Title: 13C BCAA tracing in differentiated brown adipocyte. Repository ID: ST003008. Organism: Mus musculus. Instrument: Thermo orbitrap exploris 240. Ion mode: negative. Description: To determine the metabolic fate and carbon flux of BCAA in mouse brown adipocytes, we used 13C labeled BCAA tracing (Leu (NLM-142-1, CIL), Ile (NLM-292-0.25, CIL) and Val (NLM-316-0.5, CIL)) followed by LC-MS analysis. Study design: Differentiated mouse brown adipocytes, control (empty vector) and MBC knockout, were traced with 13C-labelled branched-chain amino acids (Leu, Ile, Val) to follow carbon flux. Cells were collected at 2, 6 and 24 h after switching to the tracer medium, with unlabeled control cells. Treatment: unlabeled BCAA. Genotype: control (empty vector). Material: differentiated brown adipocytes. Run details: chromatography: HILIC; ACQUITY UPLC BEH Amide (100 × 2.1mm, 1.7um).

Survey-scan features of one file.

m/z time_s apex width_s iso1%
632.8018 69 8.4e4 7 -
284.9397 70 1.1e6 14 8
190.9425 70 9.2e5 7 -
203.0860 70 6.9e5 26 -
326.9868 70 4.5e5 14 16
274.9489 70 2.3e5 11 -
288.9337 70 1.9e5 12 -
566.9872 70 1.8e5 10 -
190.9360 70 1.7e5 10 -
425.0588 70 1.6e5 10 -
127.0401 70 1.6e5 6 -
186.0456 70 1.6e5 21 -
462.8450 70 1.3e5 6 -
178.9231 70 1.3e5 9 -
331.8882 70 1.2e5 15 -
175.0612 70 1.1e5 14 -
618.8247 70 1.1e5 10 -
422.8575 70 1.1e5 9 -
423.0619 71 2.7e5 8 -
188.9411 71 2.5e5 8 -
296.0991 71 2.2e5 4 -
616.8275 71 2.2e5 12 -
253.0403 71 1.2e5 31 -
163.8965 72 8.6e5 9 -
292.8575 72 3.2e5 5 -
101.0245 72 3.1e5 13 -
211.0381 72 1.9e5 11 -
483.1349 72 1.7e5 9 -
487.0933 72 1.7e5 6 -
224.8839 72 1.6e5 7 -
269.0799 72 1.2e5 10 -
294.8545 72 1.2e5 4 -
485.1316 72 1.1e5 8 -
375.0994 72 1.1e5 7 -
319.0148 72 1.1e5 18 -
398.0340 72 1.0e5 9 -
315.0278 72 8.8e4 4 -
128.0718 72 8.4e4 33 -
165.8944 72 8.2e5 10 -
203.0743 72 7.9e5 22 -
190.9579 72 3.9e5 4 -
202.0910 72 3.4e5 21 -
182.8253 72 2.7e5 3 -
180.8419 72 2.3e5 6 -
290.8599 72 2.2e5 3 -
248.8743 72 1.6e5 4 -
180.8272 72 1.6e5 4 -
143.9125 72 1.5e5 9 -
313.0296 72 1.2e5 3 -
141.9146 72 1.1e5 9 -
552.9377 72 1.1e5 4 -
321.0118 72 1.0e5 17 -
178.8154 72 9.6e4 9 -
135.9711 72 7.7e4 6 -
202.0868 73 9.5e5 38 -
202.0514 73 5.8e5 5 -
129.0505 73 3.8e5 8 -
262.9531 73 1.9e5 4 -
370.9874 73 1.8e5 6 -
178.8442 73 1.6e5 10 -
273.9552 73 1.5e5 12 -
143.0715 73 1.3e5 10 -
193.0722 73 1.1e5 5 -
306.1561 73 1.1e5 17 -
179.8706 73 9.7e4 8 -
124.9716 74 8.5e5 14 -
129.0920 74 2.1e5 7 -
217.0830 74 1.9e5 6 -
150.0231 74 1.8e5 9 -
244.0245 74 1.8e5 11 -
226.8819 74 1.4e5 7 -
91.0553 74 9.3e4 11 -
176.8175 74 8.8e4 7 -
374.9806 74 8.4e4 11 -
129.0379 75 1.2e5 12 -
372.9842 75 1.1e5 8 -
158.0612 75 8.4e4 14 -
293.1761 76 1.1e6 10 17
203.0866 76 5.2e5 48 -
356.1711 76 4.7e5 9 21
263.1290 76 1.6e5 7 -
186.0773 76 1.0e5 27 -
373.1016 76 9.9e4 8 -
493.0414 76 8.4e4 10 -
362.1818 76 8.3e4 8 -
202.0515 77 7.6e5 6 -
292.1404 77 1.2e5 10 -
329.1527 77 1.2e5 14 -
345.1007 77 1.1e5 30 -
163.0611 77 1.1e5 6 -
181.8682 77 9.4e4 9 -
147.0122 77 8.2e4 9 -
115.0375 78 9.6e5 5 -
115.0764 78 5.1e5 5 -
283.0592 78 1.9e5 12 -
201.0708 78 1.9e5 28 -
295.1149 78 1.5e5 11 -
202.0585 78 1.2e5 14 -
120.0203 78 9.6e4 21 -
201.0260 78 8.9e4 17 -
